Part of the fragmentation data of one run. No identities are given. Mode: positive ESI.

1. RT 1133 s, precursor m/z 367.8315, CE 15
Mz 126.0188 Int 75.00
Mz 205.0929 Int 51.90
Mz 210.8866 Int 46.14
Mz 211.0006 Int 100.00
Mz 238.9395 Int 100.00
Mz 244.7873 Int 46.14
Mz 250.9126 Int 46.14
Mz 269.8374 Int 63.48
Mz 281.8037 Int 51.90
Mz 294.8247 Int 50.00

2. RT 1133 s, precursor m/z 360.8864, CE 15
Mz 135.0307 Int 34.62
Mz 206.8719 Int 33.33
Mz 206.8952 Int 94.87
Mz 224.9087 Int 100.00
Mz 224.9218 Int 33.33
Mz 252.8154 Int 34.62
Mz 276.8472 Int 37.18
Mz 280.7955 Int 35.89
Mz 317.0404 Int 60.25
Mz 341.8372 Int 73.10

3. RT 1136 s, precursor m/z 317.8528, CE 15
Mz 132.9075 Int 100.00
Mz 159.8990 Int 40.67
Mz 167.9148 Int 38.99
Mz 172.8897 Int 69.48
Mz 182.9645 Int 38.99
Mz 232.8305 Int 69.48
Mz 234.8724 Int 40.67
Mz 258.8264 Int 50.83
Mz 298.7149 Int 71.19
Mz 300.8062 Int 71.19

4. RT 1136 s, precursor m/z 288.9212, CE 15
Mz 112.0115 Int 75.20
Mz 128.8727 Int 41.14
Mz 190.8729 Int 41.14
Mz 193.8710 Int 58.15
Mz 210.8741 Int 100.00
Mz 211.8736 Int 82.62
Mz 211.8907 Int 35.45
Mz 212.8440 Int 36.87
Mz 232.8330 Int 44.87
Mz 242.8745 Int 38.31

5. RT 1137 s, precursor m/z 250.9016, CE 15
Mz 147.0449 Int 40.92
Mz 149.9104 Int 31.81
Mz 151.9200 Int 81.84
Mz 152.1920 Int 63.62
Mz 167.9168 Int 77.29
Mz 168.9286 Int 40.92
Mz 190.9319 Int 31.81
Mz 192.1918 Int 34.08
Mz 218.8537 Int 40.31
Mz 237.2604 Int 100.00

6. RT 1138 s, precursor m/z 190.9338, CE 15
Mz 107.0512 Int 44.43
Mz 122.9721 Int 31.10
Mz 132.9005 Int 100.00
Mz 134.8971 Int 37.65
Mz 149.9921 Int 91.11
Mz 150.9155 Int 77.78

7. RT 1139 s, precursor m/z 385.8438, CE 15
Mz 151.1038 Int 75.49
Mz 253.8923 Int 61.23
Mz 256.8481 Int 100.00
Mz 276.7960 Int 65.28
Mz 282.8087 Int 63.28
Mz 289.7910 Int 67.33
Mz 291.8466 Int 61.23
Mz 320.8885 Int 61.23
Mz 321.8053 Int 75.49
Mz 369.8304 Int 59.18

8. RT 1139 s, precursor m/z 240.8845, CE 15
Mz 112.9226 Int 100.00
Mz 118.9650 Int 81.84
Mz 133.9098 Int 75.78
Mz 134.9454 Int 48.49
Mz 167.8806 Int 84.62
Mz 168.9751 Int 69.68
Mz 178.9252 Int 54.69
Mz 178.9304 Int 84.28
Mz 182.9344 Int 45.46

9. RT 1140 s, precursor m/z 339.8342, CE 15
Mz 171.8568 Int 71.92
Mz 186.9290 Int 52.59
Mz 190.8427 Int 100.00
Mz 211.8537 Int 49.12
Mz 220.0697 Int 57.91
Mz 235.8382 Int 59.67
Mz 245.1895 Int 49.12
Mz 250.8856 Int 57.91
Mz 297.8574 Int 54.39
Mz 325.0195 Int 91.21

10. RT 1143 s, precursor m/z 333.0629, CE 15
Mz 114.9184 Int 52.93
Mz 136.0612 Int 66.65
Mz 171.8560 Int 50.98
Mz 177.0662 Int 50.98
Mz 211.9911 Int 82.37
Mz 218.8462 Int 88.23
Mz 244.8120 Int 56.88
Mz 250.8573 Int 100.00
Mz 258.8486 Int 50.98
Mz 268.8688 Int 68.60

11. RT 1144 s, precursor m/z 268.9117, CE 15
Mz 124.9887 Int 91.89
Mz 152.8931 Int 56.74
Mz 192.8738 Int 100.00
Mz 194.9070 Int 56.74
Mz 197.1068 Int 83.79
Mz 206.8981 Int 59.47
Mz 216.0819 Int 67.58
Mz 230.8769 Int 62.16
Mz 233.8587 Int 59.47
Mz 252.9035 Int 72.95

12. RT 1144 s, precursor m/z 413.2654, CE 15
Mz 230.8272 Int 73.19
Mz 254.8599 Int 51.81
Mz 263.8141 Int 73.19
Mz 282.7958 Int 100.00
Mz 294.7767 Int 53.56
Mz 303.0189 Int 55.37
Mz 360.1063 Int 51.81
Mz 380.1281 Int 55.37
Mz 380.8086 Int 58.94
Mz 413.2665 Int 91.06

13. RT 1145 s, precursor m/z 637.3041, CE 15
Mz 192.9619 Int 57.13
Mz 291.9534 Int 73.83
Mz 356.9157 Int 64.31
Mz 395.7292 Int 64.31
Mz 416.7734 Int 69.04
Mz 419.7830 Int 57.13
Mz 434.7542 Int 100.00
Mz 498.6582 Int 57.13
Mz 551.7109 Int 95.21
Mz 578.0301 Int 66.65

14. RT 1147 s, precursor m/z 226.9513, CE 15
Mz 126.9149 Int 36.74
Mz 133.0523 Int 40.82
Mz 139.8856 Int 34.69
Mz 149.0641 Int 67.33
Mz 149.9052 Int 75.49
Mz 150.9168 Int 62.89
Mz 160.8864 Int 65.28
Mz 160.8978 Int 51.03
Mz 190.8578 Int 100.00
Mz 210.9171 Int 30.62

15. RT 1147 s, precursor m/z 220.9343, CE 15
Mz 133.9043 Int 41.46
Mz 133.9126 Int 68.31
Mz 134.8932 Int 39.01
Mz 144.9166 Int 58.54
Mz 146.0620 Int 48.22
Mz 153.9118 Int 65.87
Mz 155.1534 Int 43.90
Mz 174.8726 Int 100.00
Mz 178.0808 Int 43.90

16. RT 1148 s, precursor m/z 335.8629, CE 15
Mz 171.8610 Int 100.00
Mz 195.8891 Int 31.30
Mz 204.8324 Int 61.43
Mz 236.8359 Int 39.40
Mz 244.8641 Int 42.87
Mz 258.8061 Int 41.72
Mz 269.8840 Int 37.08
Mz 273.3021 Int 42.87
Mz 279.8620 Int 31.30
Mz 288.7703 Int 32.45

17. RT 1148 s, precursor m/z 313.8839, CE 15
Mz 128.8948 Int 51.37
Mz 164.8753 Int 50.00
Mz 171.8609 Int 52.69
Mz 218.9571 Int 37.84
Mz 225.9403 Int 100.00
Mz 235.8347 Int 40.55
Mz 249.8365 Int 83.79
Mz 260.9332 Int 51.37
Mz 271.8467 Int 48.66
Mz 302.1194 Int 55.42

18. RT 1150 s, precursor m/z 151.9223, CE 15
Mz 102.5510 Int 79.64
Mz 104.8043 Int 52.15
Mz 131.2543 Int 100.00
Mz 131.8236 Int 23.18
Mz 144.1874 Int 37.60

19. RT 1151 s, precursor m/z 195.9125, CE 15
Mz 120.8615 Int 65.23
Mz 148.9140 Int 78.27
Mz 178.5157 Int 60.89
Mz 181.9817 Int 100.00

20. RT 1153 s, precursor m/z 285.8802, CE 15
Mz 149.0218 Int 12.54
Mz 165.9123 Int 13.73
Mz 209.8747 Int 100.00
Mz 210.8828 Int 14.33
Mz 211.0580 Int 14.92
Mz 211.8652 Int 19.70
Mz 212.2621 Int 20.29
Mz 227.8875 Int 14.92
Mz 231.8277 Int 14.92
Mz 250.9076 Int 31.03

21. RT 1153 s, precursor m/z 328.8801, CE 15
Mz 140.9205 Int 40.31
Mz 205.8452 Int 67.19
Mz 213.1039 Int 44.34
Mz 217.8399 Int 43.58
Mz 232.8271 Int 76.56
Mz 270.8409 Int 100.00
Mz 270.8525 Int 60.94
Mz 271.8337 Int 53.22
Mz 271.8406 Int 49.29
Mz 287.8493 Int 51.46

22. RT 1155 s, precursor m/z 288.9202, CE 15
Mz 132.9066 Int 79.30
Mz 157.8989 Int 75.78
Mz 192.8803 Int 39.65
Mz 210.8759 Int 59.47
Mz 211.8721 Int 100.00
Mz 214.8263 Int 36.13
Mz 242.8269 Int 39.65
Mz 244.8744 Int 36.13
Mz 264.7991 Int 38.48
Mz 287.1450 Int 34.99

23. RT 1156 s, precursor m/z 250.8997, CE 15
Mz 131.9346 Int 48.88
Mz 132.9017 Int 91.11
Mz 133.9114 Int 39.99
Mz 135.9117 Int 46.66
Mz 146.9201 Int 48.88
Mz 151.9229 Int 100.00
Mz 171.8569 Int 55.57
Mz 190.8618 Int 79.98
Mz 194.9085 Int 53.32
Mz 227.9699 Int 93.31

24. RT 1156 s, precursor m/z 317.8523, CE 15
Mz 163.9423 Int 72.12
Mz 175.8285 Int 66.65
Mz 185.8728 Int 69.43
Mz 186.8801 Int 88.87
Mz 190.0948 Int 69.43
Mz 226.9224 Int 72.22
Mz 238.8203 Int 61.13
Mz 244.8872 Int 100.00
Mz 270.8524 Int 88.87
Mz 299.9277 Int 69.43

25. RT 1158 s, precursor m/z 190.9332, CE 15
Mz 104.1017 Int 20.50
Mz 104.9591 Int 14.76
Mz 107.0540 Int 24.58
Mz 122.9709 Int 19.60
Mz 132.9057 Int 100.00
Mz 135.0402 Int 12.29
Mz 135.0469 Int 27.05
Mz 149.9064 Int 15.58

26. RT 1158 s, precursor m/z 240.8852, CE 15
Mz 133.9142 Int 59.38
Mz 136.9067 Int 50.00
Mz 146.0961 Int 71.88
Mz 149.9041 Int 59.38
Mz 172.8584 Int 78.12
Mz 176.9977 Int 65.62
Mz 178.9306 Int 68.75
Mz 180.9184 Int 49.80
Mz 207.8192 Int 56.25
Mz 213.8071 Int 100.00

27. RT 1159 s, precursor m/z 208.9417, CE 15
Mz 106.0389 Int 32.37
Mz 132.9018 Int 53.42
Mz 132.9061 Int 100.00
Mz 133.9028 Int 19.34
Mz 149.9068 Int 91.65
Mz 150.9097 Int 22.79
Mz 150.9164 Int 20.67
Mz 167.9151 Int 50.10
Mz 167.9195 Int 36.50
Mz 190.9384 Int 18.03

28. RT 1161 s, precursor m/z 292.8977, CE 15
Mz 113.8684 Int 53.32
Mz 124.1198 Int 52.00
Mz 125.8916 Int 67.82
Mz 133.9048 Int 62.01
Mz 152.9124 Int 54.00
Mz 203.0598 Int 54.00
Mz 209.1200 Int 100.00
Mz 212.9131 Int 62.01
Mz 218.8213 Int 83.98
Mz 232.8986 Int 91.99

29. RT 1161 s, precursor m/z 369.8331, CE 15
Mz 127.0561 Int 38.09
Mz 167.9961 Int 100.00
Mz 172.8659 Int 73.00
Mz 177.0645 Int 41.21
Mz 234.8479 Int 65.09
Mz 236.8419 Int 42.85
Mz 249.8377 Int 47.56
Mz 278.8362 Int 39.67
Mz 279.8023 Int 44.43
Mz 305.8422 Int 41.26

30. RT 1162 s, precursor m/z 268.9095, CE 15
Mz 133.0107 Int 20.18
Mz 138.0374 Int 66.06
Mz 166.0619 Int 29.35
Mz 171.8582 Int 66.06
Mz 194.9375 Int 20.18
Mz 210.8800 Int 100.00
Mz 230.8837 Int 22.02
Mz 230.8905 Int 23.85
Mz 236.8696 Int 22.02
Mz 250.9124 Int 22.94

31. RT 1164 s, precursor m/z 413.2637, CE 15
Mz 212.8575 Int 68.60
Mz 261.7706 Int 68.60
Mz 280.7944 Int 76.46
Mz 283.8170 Int 66.65
Mz 290.8045 Int 92.14
Mz 311.8048 Int 90.19
Mz 311.8356 Int 96.09
Mz 371.7788 Int 66.65
Mz 373.8124 Int 76.46
Mz 413.2649 Int 100.00

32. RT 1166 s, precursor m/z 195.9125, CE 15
Mz 138.9526 Int 100.00
Mz 140.9620 Int 84.23
Mz 156.8892 Int 100.00
Mz 158.1834 Int 78.96
Mz 165.1576 Int 73.68

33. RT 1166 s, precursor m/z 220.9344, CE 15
Mz 127.8832 Int 60.69
Mz 130.8912 Int 50.88
Mz 132.9041 Int 76.32
Mz 133.9079 Int 100.00
Mz 133.9138 Int 96.78
Mz 144.9664 Int 76.32
Mz 151.9125 Int 93.95
Mz 151.9201 Int 78.32
Mz 162.0527 Int 39.16
Mz 188.1184 Int 90.04

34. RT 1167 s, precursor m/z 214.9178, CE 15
Mz 110.9811 Int 56.10
Mz 116.9346 Int 79.98
Mz 167.9202 Int 51.42
Mz 170.1024 Int 100.00
Mz 202.0791 Int 54.30
Mz 204.8321 Int 79.98

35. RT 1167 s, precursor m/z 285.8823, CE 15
Mz 143.0846 Int 6.25
Mz 192.8726 Int 12.70
Mz 194.1053 Int 6.24
Mz 194.8612 Int 6.06
Mz 209.8733 Int 100.00
Mz 210.8783 Int 35.77
Mz 211.8758 Int 13.28
Mz 227.8872 Int 14.66
Mz 228.8853 Int 11.14
Mz 229.8747 Int 7.82

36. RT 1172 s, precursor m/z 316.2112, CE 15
Mz 110.9720 Int 56.10
Mz 200.8060 Int 63.43
Mz 200.8400 Int 70.75
Mz 215.8302 Int 100.00
Mz 221.9879 Int 70.75
Mz 232.8269 Int 58.54
Mz 240.8450 Int 63.43
Mz 255.8714 Int 53.66
Mz 285.7776 Int 58.54
Mz 302.1003 Int 48.78

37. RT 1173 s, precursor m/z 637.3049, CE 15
Mz 315.1577 Int 63.13
Mz 321.3526 Int 60.55
Mz 343.8398 Int 100.00
Mz 416.7350 Int 73.68
Mz 456.6599 Int 60.55
Mz 486.1276 Int 81.59
Mz 486.6763 Int 78.96
Mz 536.7254 Int 63.13
Mz 536.7693 Int 57.91
Mz 570.0817 Int 60.55

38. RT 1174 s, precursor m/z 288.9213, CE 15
Mz 144.8679 Int 55.71
Mz 162.8766 Int 50.00
Mz 172.8617 Int 100.00
Mz 211.8690 Int 62.94
Mz 212.8623 Int 55.03
Mz 212.8677 Int 63.13
Mz 215.8281 Int 51.51
Mz 243.8663 Int 50.00
Mz 251.8347 Int 56.05
Mz 251.8743 Int 54.54

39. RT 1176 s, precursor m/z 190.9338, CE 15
Mz 121.0758 Int 21.98
Mz 132.9033 Int 100.00
Mz 132.9086 Int 19.63
Mz 133.9063 Int 16.14
Mz 134.8971 Int 12.37
Mz 134.9044 Int 23.55
Mz 141.0328 Int 17.14
Mz 150.9141 Int 22.85
Mz 152.0645 Int 17.14
Mz 173.9311 Int 16.32

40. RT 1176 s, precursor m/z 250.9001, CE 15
Mz 126.8767 Int 18.25
Mz 128.8720 Int 35.57
Mz 132.9044 Int 100.00
Mz 133.9118 Int 28.42
Mz 151.8660 Int 31.03
Mz 164.8726 Int 20.07
Mz 169.0632 Int 21.90
Mz 187.8729 Int 30.10
Mz 192.1019 Int 24.63
Mz 224.8921 Int 27.37

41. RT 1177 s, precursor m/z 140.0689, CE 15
Mz 104.4759 Int 29.03
Mz 109.8534 Int 41.94
Mz 114.5574 Int 43.55
Mz 114.8296 Int 100.00
Mz 123.4920 Int 27.42
Mz 124.4869 Int 40.31
Mz 137.1782 Int 46.78
Mz 140.0708 Int 75.78

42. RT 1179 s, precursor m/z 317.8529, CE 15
Mz 110.9748 Int 41.38
Mz 160.0839 Int 44.82
Mz 175.0038 Int 63.77
Mz 180.8943 Int 100.00
Mz 191.8284 Int 89.65
Mz 192.9764 Int 53.47
Mz 231.8825 Int 37.94
Mz 253.0426 Int 51.71
Mz 259.8502 Int 48.27
Mz 282.8894 Int 81.05

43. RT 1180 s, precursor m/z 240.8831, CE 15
Mz 110.9926 Int 48.17
Mz 131.0834 Int 100.00
Mz 132.9043 Int 53.66
Mz 138.9671 Int 63.43
Mz 155.1520 Int 39.01
Mz 157.9618 Int 53.66
Mz 163.0411 Int 34.16
Mz 178.9321 Int 34.16
Mz 184.8680 Int 68.31

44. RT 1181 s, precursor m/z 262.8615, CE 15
Mz 130.9337 Int 56.45
Mz 132.9067 Int 54.00
Mz 134.0935 Int 61.77
Mz 134.8945 Int 50.00
Mz 139.8871 Int 61.62
Mz 141.8638 Int 78.56
Mz 172.9359 Int 66.65
Mz 200.8836 Int 100.00
Mz 209.8751 Int 97.61
Mz 210.8815 Int 52.39

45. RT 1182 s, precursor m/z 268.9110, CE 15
Mz 117.0583 Int 50.98
Mz 135.9135 Int 68.60
Mz 140.8716 Int 52.25
Mz 165.0299 Int 50.98
Mz 169.9142 Int 78.42
Mz 171.8591 Int 100.00
Mz 208.9043 Int 62.74
Mz 224.9141 Int 62.74
Mz 227.8808 Int 92.14
Mz 232.8563 Int 47.07

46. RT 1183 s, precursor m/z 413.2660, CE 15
Mz 140.9593 Int 33.72
Mz 158.8833 Int 100.00
Mz 204.8305 Int 49.37
Mz 248.8279 Int 67.43
Mz 271.8921 Int 34.84
Mz 327.7985 Int 39.33
Mz 327.8113 Int 39.33
Mz 339.7244 Int 32.59
Mz 344.7582 Int 33.72
Mz 359.9300 Int 47.19

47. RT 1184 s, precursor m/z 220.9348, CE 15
Mz 122.9697 Int 29.15
Mz 132.9022 Int 32.96
Mz 132.9077 Int 100.00
Mz 133.9064 Int 27.93
Mz 133.9121 Int 45.48
Mz 135.0809 Int 47.83
Mz 147.9115 Int 33.81
Mz 151.9227 Int 64.16
Mz 158.9127 Int 46.66
Mz 218.0909 Int 26.83

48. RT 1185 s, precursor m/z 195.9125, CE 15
Mz 104.9569 Int 64.94
Mz 120.9534 Int 60.55
Mz 130.8962 Int 39.48
Mz 132.9017 Int 65.77
Mz 134.8954 Int 68.41
Mz 138.9607 Int 76.32
Mz 142.9065 Int 39.48
Mz 148.9008 Int 89.45
Mz 177.9018 Int 100.00
Mz 182.0871 Int 63.13

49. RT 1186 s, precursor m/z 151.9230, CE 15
Mz 127.9499 Int 100.00

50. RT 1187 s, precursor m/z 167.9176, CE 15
Mz 104.9550 Int 100.00
Mz 150.8645 Int 93.36

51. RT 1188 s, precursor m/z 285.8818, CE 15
Mz 116.9290 Int 16.66
Mz 150.9182 Int 17.71
Mz 165.9361 Int 13.54
Mz 192.8716 Int 31.25
Mz 209.8747 Int 100.00
Mz 210.8756 Int 47.92
Mz 212.8684 Int 18.23
Mz 212.8818 Int 21.88
Mz 213.8533 Int 14.06
Mz 227.8863 Int 43.24

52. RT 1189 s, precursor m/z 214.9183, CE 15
Mz 112.9231 Int 90.48
Mz 121.0806 Int 66.65
Mz 140.9174 Int 90.48
Mz 141.0013 Int 90.48
Mz 161.0728 Int 100.00

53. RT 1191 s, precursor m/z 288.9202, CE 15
Mz 127.8664 Int 63.28
Mz 128.8762 Int 89.79
Mz 132.9039 Int 71.44
Mz 212.8715 Int 48.97
Mz 212.8882 Int 73.49
Mz 214.8732 Int 89.79
Mz 215.8252 Int 57.13
Mz 218.1493 Int 100.00
Mz 221.8347 Int 57.13
Mz 271.8049 Int 48.97

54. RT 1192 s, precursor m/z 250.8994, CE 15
Mz 128.9212 Int 29.91
Mz 129.8705 Int 24.37
Mz 132.9024 Int 100.00
Mz 132.9078 Int 30.69
Mz 144.9163 Int 21.04
Mz 148.9090 Int 23.25
Mz 166.0504 Int 23.25
Mz 196.9082 Int 65.33
Mz 216.9727 Int 22.16
Mz 233.0372 Int 29.91

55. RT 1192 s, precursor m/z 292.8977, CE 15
Mz 121.1576 Int 31.52
Mz 150.9141 Int 43.85
Mz 187.8804 Int 38.35
Mz 199.1495 Int 32.89
Mz 209.8729 Int 100.00
Mz 214.8786 Int 43.85
Mz 215.8237 Int 34.25
Mz 231.8443 Int 32.89
Mz 258.9044 Int 34.25
Mz 281.0831 Int 31.52

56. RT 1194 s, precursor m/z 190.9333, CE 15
Mz 106.9485 Int 61.77
Mz 107.0495 Int 78.81
Mz 108.9334 Int 29.83
Mz 112.9015 Int 29.83
Mz 121.8822 Int 95.85
Mz 132.8968 Int 19.31
Mz 132.9026 Int 100.00
Mz 135.0468 Int 84.72
Mz 154.1152 Int 76.71

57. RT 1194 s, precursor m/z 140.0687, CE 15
Mz 100.0478 Int 100.00

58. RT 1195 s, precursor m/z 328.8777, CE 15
Mz 140.9152 Int 54.64
Mz 164.8405 Int 44.17
Mz 165.0602 Int 54.00
Mz 217.8428 Int 53.03
Mz 248.8298 Int 65.77
Mz 267.8445 Int 69.87
Mz 269.8400 Int 65.04
Mz 271.8457 Int 78.52
Mz 286.8785 Int 60.84
Mz 287.8524 Int 100.00

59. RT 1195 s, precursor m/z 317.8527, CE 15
Mz 116.9290 Int 46.66
Mz 126.9452 Int 44.43
Mz 154.8891 Int 51.12
Mz 178.0792 Int 48.88
Mz 185.8714 Int 64.45
Mz 206.8643 Int 55.57
Mz 228.8723 Int 46.66
Mz 232.8904 Int 46.66
Mz 248.8598 Int 100.00
Mz 248.8817 Int 73.34

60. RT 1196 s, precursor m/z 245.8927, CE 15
Mz 111.8695 Int 35.84
Mz 116.9312 Int 83.01
Mz 130.0628 Int 35.84
Mz 154.9082 Int 43.41
Mz 159.9254 Int 45.29
Mz 170.1138 Int 39.31
Mz 190.8929 Int 100.00
Mz 195.8362 Int 47.17
Mz 198.9308 Int 98.10
Mz 227.8815 Int 69.82

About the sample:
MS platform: Waters SYNAPT G2-S
